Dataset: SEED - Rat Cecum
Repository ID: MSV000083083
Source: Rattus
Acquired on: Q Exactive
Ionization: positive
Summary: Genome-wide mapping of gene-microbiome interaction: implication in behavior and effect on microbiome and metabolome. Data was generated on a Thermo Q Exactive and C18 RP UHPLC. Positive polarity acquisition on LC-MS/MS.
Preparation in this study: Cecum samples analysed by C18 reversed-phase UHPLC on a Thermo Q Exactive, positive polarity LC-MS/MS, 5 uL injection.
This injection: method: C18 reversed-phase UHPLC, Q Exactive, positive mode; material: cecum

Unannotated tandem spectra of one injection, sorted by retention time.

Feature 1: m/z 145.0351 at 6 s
strong (>30%): 84.9596 122.0191
medium (5-30%): 121.9660

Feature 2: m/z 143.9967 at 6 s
strong (>30%): 84.9597
medium (5-30%): 97.0075 102.9701 120.0236 122.0191
weak (<5%): 84.9374 120.9807 121.9663

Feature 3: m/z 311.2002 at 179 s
strong (>30%): 311.2006
medium (5-30%): 72.0812 86.0965 170.8747 203.9093 239.1801 251.1777

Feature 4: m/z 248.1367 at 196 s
strong (>30%): 248.1367
medium (5-30%): 70.0654 120.0805 178.0583
weak (<5%): 72.0811

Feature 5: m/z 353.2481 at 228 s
strong (>30%): 353.2498
medium (5-30%): 69.9172 81.0699 95.0858 97.0645 145.1010 157.1017 159.1174 171.1170 173.1326 185.1326 211.1485 213.1647 271.1675

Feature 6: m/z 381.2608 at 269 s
strong (>30%): 381.2633
medium (5-30%): 195.9519 198.1089 217.1056 303.1720 320.7439

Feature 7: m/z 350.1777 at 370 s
strong (>30%): 311.1891 329.2015
medium (5-30%): 149.1022 278.9718 293.1789 337.6998 342.6817
weak (<5%): 54.9876

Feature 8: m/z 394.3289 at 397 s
strong (>30%): 394.3292
medium (5-30%): 155.0105
weak (<5%): 98.9841 337.8019 371.2062

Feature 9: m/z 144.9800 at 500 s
strong (>30%): 121.9661
medium (5-30%): 62.9294 103.9555

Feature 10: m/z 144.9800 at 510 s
strong (>30%): 121.9661
medium (5-30%): 62.9294 103.9555
weak (<5%): 144.9818

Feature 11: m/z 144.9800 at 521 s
strong (>30%): 121.9661
medium (5-30%): 62.9294 103.9555
weak (<5%): 144.9820

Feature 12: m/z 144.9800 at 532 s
strong (>30%): 121.9661
medium (5-30%): 62.9295 103.9555

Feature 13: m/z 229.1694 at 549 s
strong (>30%): 229.1692
weak (<5%): 180.0113

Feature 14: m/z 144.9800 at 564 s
strong (>30%): 121.9661
medium (5-30%): 62.9294 103.9555

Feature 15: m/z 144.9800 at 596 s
strong (>30%): 121.9661
medium (5-30%): 62.9295 103.9556

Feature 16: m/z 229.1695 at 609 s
strong (>30%): 229.1700
medium (5-30%): 57.2699 103.7339 106.6768 116.2960 137.2750 152.7727

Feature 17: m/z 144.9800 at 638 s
strong (>30%): 121.9661
medium (5-30%): 62.9295 103.9556

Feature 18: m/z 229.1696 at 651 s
strong (>30%): 229.1696
weak (<5%): 120.1375 145.8878

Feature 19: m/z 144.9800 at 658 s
strong (>30%): 121.9662
medium (5-30%): 62.9295 103.9556

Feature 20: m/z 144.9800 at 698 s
strong (>30%): 121.9660
medium (5-30%): 62.9294 103.9555

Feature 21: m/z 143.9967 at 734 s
strong (>30%): 84.9598 120.0235 121.9661 122.0192
medium (5-30%): 62.9294 97.0076 102.9702 103.9555 120.9653 120.9806
weak (<5%): 78.9973

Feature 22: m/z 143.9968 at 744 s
strong (>30%): 84.9597 122.0192
medium (5-30%): 97.0077 102.9702 120.0234 120.9809 121.9660
weak (<5%): 84.9378 102.9482
